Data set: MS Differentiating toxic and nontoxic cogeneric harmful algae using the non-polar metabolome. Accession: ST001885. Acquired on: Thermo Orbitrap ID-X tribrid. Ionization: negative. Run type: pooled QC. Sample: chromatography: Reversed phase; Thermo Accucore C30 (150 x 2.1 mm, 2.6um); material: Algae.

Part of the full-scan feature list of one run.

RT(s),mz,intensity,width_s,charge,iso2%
221,719.511,1.7e5,8,1,-
221,341.004,1.6e5,9,-,-
221,691.588,1.5e5,8,-,-
221,735.615,1.3e5,9,1,-
221,433.263,1.3e5,4,-,-
221,721.599,1.2e5,6,-,-
221,308.998,1.1e5,17,-,-
221,623.562,1.1e5,9,1,-
221,523.474,1.1e5,9,-,-
221,242.987,1.1e5,7,-,-
221,949.534,1.1e5,7,1,-
221,592.539,1.1e5,4,-,-
221,983.595,7.2e5,3,1,18
221,293.176,2.7e5,8,-,-
221,693.604,2.6e5,9,1,-
221,651.557,1.8e5,6,1,-
221,861.546,1.7e5,5,1,-
221,707.619,1.5e5,8,-,-
221,563.504,1.5e5,9,1,-
221,637.541,1.5e5,8,-,-
221,735.465,1.4e5,3,1,-
221,1046.580,1.3e5,3,-,-
221,663.593,1.2e5,9,1,-
221,1045.576,1.2e5,5,-,-
221,712.516,1.1e5,4,1,-
222,579.535,3.6e5,6,1,-
222,817.514,2.6e5,4,1,-
222,455.422,2.0e5,3,-,-
222,521.459,2.0e5,9,1,-
222,897.589,1.9e5,4,1,-
222,605.551,1.6e5,8,1,-
222,677.609,1.5e5,8,-,-
222,984.679,1.5e5,6,1,-
222,578.523,1.4e5,9,-,-
222,593.515,1.3e5,9,-,-
222,539.469,1.2e5,8,-,-
222,231.932,1.1e5,9,-,-
222,847.569,6.0e5,5,1,-
222,746.469,5.6e5,4,-,-
222,693.429,5.2e5,4,1,32
